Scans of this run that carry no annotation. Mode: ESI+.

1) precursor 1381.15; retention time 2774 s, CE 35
521.419:22.9
960.107:23.2
968.568:49.9
998.189:23.2
1089.936:65.8
1142.094:100.0
1251.677:26.3
1308.191:41.7
1352.556:25.6

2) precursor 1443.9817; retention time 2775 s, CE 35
607.509:58.0
892.283:100.0
893.703:32.2
907.443:11.9
1399.271:31.0

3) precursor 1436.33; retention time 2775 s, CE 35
997.133:60.1
1004.701:100.0
1418.849:40.2

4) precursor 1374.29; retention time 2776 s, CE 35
481.922:10.9
989.648:37.1
1198.950:27.6
1259.504:36.0
1260.610:30.2
1285.521:11.9
1307.809:12.3
1312.703:19.7
1347.062:13.1
1355.739:100.0

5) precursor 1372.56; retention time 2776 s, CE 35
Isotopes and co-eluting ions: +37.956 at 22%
483.449:58.5
627.205:100.0
644.485:27.3
781.295:40.7
887.750:79.3
1116.625:53.4
1244.285:47.2
1263.863:42.9
1270.754:37.1
1343.896:24.7

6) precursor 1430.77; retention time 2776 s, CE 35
443.397:13.2
829.646:66.6
1020.353:100.0
1215.496:21.3
1308.768:91.3
1387.912:37.4

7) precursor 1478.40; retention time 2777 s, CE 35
426.324:61.5
997.575:97.4
1053.308:34.0
1178.903:37.2
1217.846:51.9
1252.659:32.8
1319.396:34.3
1400.211:44.1
1404.375:56.2
1441.629:100.0

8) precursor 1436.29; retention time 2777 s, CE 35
471.994:69.0
778.790:40.1
954.791:57.3
1106.297:100.0
1153.855:44.5
1322.836:25.5
1392.195:58.9
1407.345:32.0
1419.015:58.4
1433.993:84.9

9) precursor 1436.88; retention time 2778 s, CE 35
624.460:33.8
791.292:41.5
907.460:98.0
1401.839:100.0

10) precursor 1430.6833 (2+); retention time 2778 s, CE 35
1916.727:25.4
1947.276:83.2
1948.975:28.7
1967.776:94.5
1976.366:45.8
1980.546:100.0
1982.873:63.8
1989.316:33.1
1993.581:69.6
1994.797:40.3

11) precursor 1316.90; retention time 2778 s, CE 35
682.564:90.4
847.353:21.6
922.821:22.7
1187.198:35.0
1229.594:100.0
1246.606:14.5
1298.583:57.4

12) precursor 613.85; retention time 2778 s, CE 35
389.260:41.0
500.416:33.6
503.227:23.2
545.532:34.2
569.232:33.4
570.214:22.4
577.256:53.2
577.977:24.9
596.152:100.0
597.291:70.9

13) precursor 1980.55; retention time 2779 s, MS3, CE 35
1868.745:9.9
1871.950:12.4
1876.519:26.0
1906.586:14.5
1920.187:10.9
1923.367:30.8
1936.630:9.2
1941.070:13.8
1951.896:17.4
1971.436:100.0

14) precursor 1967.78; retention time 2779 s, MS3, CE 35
1798.681:16.4
1821.361:13.7
1838.521:26.4
1858.397:25.9
1903.564:13.9
1917.373:20.3
1929.901:18.5
1947.667:31.6
1960.795:100.0
1964.679:13.0

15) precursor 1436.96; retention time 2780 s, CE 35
812.588:100.0
1314.545:40.9
1402.751:32.4

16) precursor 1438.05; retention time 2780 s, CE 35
494.862:31.7
1030.801:45.4
1222.194:33.4
1411.705:100.0

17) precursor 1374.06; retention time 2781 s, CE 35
500.418:15.2
567.619:13.4
861.745:8.0
1084.336:44.8
1159.194:57.6
1216.959:12.5
1245.696:100.0
1315.818:25.2
1346.130:45.6

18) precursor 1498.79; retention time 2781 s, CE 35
657.024:23.9
820.248:11.9
861.659:27.0
933.697:14.7
1170.562:14.7
1215.673:100.0
1313.585:39.0
1428.324:63.5

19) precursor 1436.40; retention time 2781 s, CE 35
947.376:45.8
1016.546:60.9
1110.182:32.5
1373.521:36.9
1408.990:100.0
1415.574:19.3
1418.487:51.4

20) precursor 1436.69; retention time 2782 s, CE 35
731.037:95.8
1050.990:88.4
1092.148:38.9
1293.056:72.8
1408.191:100.0

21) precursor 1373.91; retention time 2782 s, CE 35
1145.458:100.0

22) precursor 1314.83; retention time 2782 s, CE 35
562.690:89.7
570.431:30.2
732.397:100.0
1103.409:18.3
1112.529:51.7
1156.878:88.7
1227.845:73.7
1279.852:58.4

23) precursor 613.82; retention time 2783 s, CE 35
226.198:34.7
240.229:27.3
243.228:27.9
305.340:28.6
355.226:74.8
368.333:36.3
389.318:100.0
569.085:46.1
580.561:48.2
596.818:58.5

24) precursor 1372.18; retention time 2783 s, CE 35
462.489:68.2
814.163:76.5
1133.935:39.6
1199.120:92.9
1254.153:100.0
1287.470:62.1
1353.689:70.0

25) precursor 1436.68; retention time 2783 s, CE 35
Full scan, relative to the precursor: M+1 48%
595.290:9.9
692.130:25.8
1084.335:28.7
1178.818:19.0
1319.158:14.3
1419.856:100.0

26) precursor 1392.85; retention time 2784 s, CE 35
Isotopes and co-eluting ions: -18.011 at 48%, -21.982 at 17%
490.397:61.7
572.379:33.8
962.672:35.4
1182.951:21.1
1205.233:25.4
1264.046:28.2
1333.780:100.0
1356.925:18.9
1358.962:19.4
1371.135:44.9

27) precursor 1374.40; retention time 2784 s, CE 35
491.669:9.7
779.725:44.7
859.385:23.7
942.469:11.2
1034.790:12.5
1243.558:23.5
1290.984:37.0
1303.979:16.1
1329.849:11.3
1356.473:100.0

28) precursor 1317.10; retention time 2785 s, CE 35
839.430:58.2
1031.036:30.3
1042.171:12.5
1060.811:26.5
1245.344:100.0
1289.110:6.2
1296.040:24.2
1299.044:23.3

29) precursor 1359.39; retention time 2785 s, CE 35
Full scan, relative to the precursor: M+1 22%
501.425:12.7
601.385:21.4
1011.965:29.3
1135.141:100.0
1217.782:56.3
1342.649:42.2

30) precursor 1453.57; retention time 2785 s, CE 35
676.199:36.3
788.543:48.9
1038.863:17.6
1194.975:17.5
1229.121:44.3
1337.590:63.4
1340.792:59.0
1418.765:35.4
1434.926:100.0
1436.919:58.7

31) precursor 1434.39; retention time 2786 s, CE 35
421.814:12.9
624.605:11.6
807.480:29.6
921.284:39.7
1090.185:39.2
1119.568:32.8
1190.690:23.9
1296.613:100.0
1369.027:16.1
1416.427:24.8

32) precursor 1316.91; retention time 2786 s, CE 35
772.042:76.3
817.247:100.0
902.472:70.8
958.218:88.6
993.554:48.5
1055.284:82.9
1153.787:60.7
1189.957:51.6
1272.541:60.7
1299.938:45.9

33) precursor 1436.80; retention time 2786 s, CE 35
612.505:11.7
667.544:53.6
847.330:7.5
1353.784:7.1
1394.154:9.5
1418.306:100.0

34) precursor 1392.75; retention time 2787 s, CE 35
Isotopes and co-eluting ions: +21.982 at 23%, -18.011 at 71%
592.454:34.0
749.749:71.2
1182.342:47.6
1265.804:47.3
1279.918:30.7
1295.669:100.0
1309.690:78.7
1331.467:49.5
1369.547:44.2
1377.291:77.2

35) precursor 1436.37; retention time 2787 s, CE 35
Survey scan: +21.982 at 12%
761.663:50.1
880.646:52.3
950.817:66.9
951.999:38.7
1241.546:35.7
1270.459:26.2
1354.217:24.2
1407.972:93.0
1418.432:100.0
1423.189:49.9

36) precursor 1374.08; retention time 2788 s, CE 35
585.208:40.8
734.205:54.4
791.107:14.4
1002.726:100.0
1006.414:11.3
1212.932:17.5
1225.949:34.3
1245.292:37.7
1355.082:36.7
1356.393:44.4

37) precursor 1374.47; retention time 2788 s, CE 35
656.136:41.4
863.357:58.9
900.125:47.3
1109.604:26.1
1113.613:24.0
1189.630:56.2
1257.162:26.5
1322.588:41.2
1338.339:74.6
1358.100:100.0

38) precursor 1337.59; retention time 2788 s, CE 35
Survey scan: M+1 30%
645.331:15.2
665.996:24.7
735.651:27.1
845.653:100.0
1046.291:56.5
1109.302:28.5
1242.044:38.5
1320.861:90.9

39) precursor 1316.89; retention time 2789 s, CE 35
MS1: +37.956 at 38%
400.318:92.8
826.954:44.4
1144.126:33.3
1273.552:100.0

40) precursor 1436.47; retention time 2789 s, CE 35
469.008:39.1
611.347:72.9
770.956:36.6
816.421:15.1
1074.879:39.0
1209.905:23.1
1289.568:33.2
1356.804:26.4
1361.663:100.0
1417.636:16.4

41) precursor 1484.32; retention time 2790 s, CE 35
976.265:100.0
1229.275:36.4

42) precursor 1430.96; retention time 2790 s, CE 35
647.562:71.1
1218.754:50.9
1346.786:100.0
1386.211:81.1
1412.158:76.4

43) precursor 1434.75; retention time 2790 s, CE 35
582.346:31.5
951.547:43.5
980.107:100.0
1013.755:44.3
1288.693:17.5
1306.608:74.0
1406.667:80.7
1416.804:30.7
1417.491:40.2

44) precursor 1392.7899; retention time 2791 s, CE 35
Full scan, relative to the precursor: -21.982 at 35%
643.356:25.6
695.747:42.0
845.399:20.1
1039.740:23.8
1114.615:16.8
1277.648:21.9
1309.996:100.0
1374.608:84.8

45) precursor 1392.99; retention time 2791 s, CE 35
446.147:43.1
880.241:100.0
948.431:79.6
976.965:34.7
1340.302:42.9
1348.697:26.6
1374.853:71.3
1375.826:56.6
1376.623:54.4

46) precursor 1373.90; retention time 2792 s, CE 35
996.819:18.8
1117.770:78.3
1321.894:100.0
1329.820:74.4
1346.128:72.4
1355.481:36.9
1356.846:24.5

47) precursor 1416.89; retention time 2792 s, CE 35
509.570:31.0
695.048:37.0
1046.223:39.1
1287.722:71.5
1300.260:91.0
1335.582:28.4
1356.430:100.0
1373.641:53.3
1398.935:75.9
1399.714:36.4

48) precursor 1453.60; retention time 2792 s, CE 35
743.480:27.8
861.741:35.0
942.788:62.5
943.844:100.0
1254.307:68.1
1309.440:69.0
1342.287:28.4
1356.303:40.7
1396.307:70.0
1414.310:51.4

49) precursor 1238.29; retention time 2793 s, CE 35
682.904:32.6
1099.387:48.6
1159.251:71.3
1169.555:20.4
1185.256:19.6
1187.494:14.9
1201.257:26.7
1204.543:30.2
1212.052:64.8
1221.195:100.0

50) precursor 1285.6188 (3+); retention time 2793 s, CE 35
1842.642:30.5
1848.934:26.0
1861.340:24.9
1896.258:19.1
1928.615:30.4
1939.857:15.0
1974.706:60.6
1975.421:34.3
1977.201:18.5
1986.258:100.0

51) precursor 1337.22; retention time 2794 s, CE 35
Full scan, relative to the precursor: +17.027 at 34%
752.637:24.9
917.438:27.4
930.050:18.3
1133.233:24.6
1161.707:96.9
1188.302:18.3
1300.660:50.3
1318.161:100.0

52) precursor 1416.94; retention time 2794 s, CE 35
703.187:27.9
1021.470:100.0
1061.023:41.7
1114.533:17.8
1328.867:17.5
1375.529:42.5
1398.668:12.5

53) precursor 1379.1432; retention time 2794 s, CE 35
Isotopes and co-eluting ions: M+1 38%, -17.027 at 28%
416.674:24.5
570.511:23.5
592.565:22.8
696.368:29.2
814.422:18.7
924.463:27.1
1120.893:48.6
1145.408:38.2
1271.717:100.0
1280.693:15.5

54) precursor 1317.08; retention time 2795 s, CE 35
519.255:20.6
580.707:52.1
810.355:17.2
889.703:11.5
966.588:32.0
1171.652:100.0
1231.159:92.2
1298.252:15.9
1299.761:22.9

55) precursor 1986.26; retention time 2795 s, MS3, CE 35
1898.240:100.0
1912.619:25.5
1914.577:49.0
1916.103:17.8
1936.376:16.6
1954.052:23.8
1963.447:20.0
1973.707:33.2
1977.729:25.8
1980.563:46.7

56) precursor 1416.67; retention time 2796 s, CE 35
605.249:27.7
826.308:43.6
883.615:100.0
954.730:82.5
1246.124:82.5
1290.330:43.7
1368.708:51.2
1372.759:53.3
1397.448:24.7
1399.751:36.8

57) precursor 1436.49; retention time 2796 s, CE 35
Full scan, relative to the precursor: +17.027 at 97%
846.130:77.6
850.662:51.4
992.565:100.0
1034.563:65.1
1227.359:82.7
1269.434:58.0
1353.747:44.2
1367.170:47.7
1385.749:40.8
1400.335:85.2

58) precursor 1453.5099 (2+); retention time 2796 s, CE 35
1719.298:6.1
1919.421:5.5
1930.500:27.3
1936.205:22.8
1956.402:12.3
1969.836:5.6
1979.268:6.0
1985.129:4.8
1993.161:100.0
1996.605:12.1

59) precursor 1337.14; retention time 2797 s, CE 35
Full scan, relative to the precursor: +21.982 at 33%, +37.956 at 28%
1251.396:75.4
1264.767:100.0

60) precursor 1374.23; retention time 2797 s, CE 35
606.365:35.4
786.289:47.9
817.686:100.0
995.548:27.3
1050.507:42.8
1128.786:38.0
1163.190:75.0
1284.515:38.0

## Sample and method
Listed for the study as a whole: food metagenome, blank sample
Acquired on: LTQ-FT (Thermo Fisher Scientific)
Sample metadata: organism: food metagenome; food: Bread
Title: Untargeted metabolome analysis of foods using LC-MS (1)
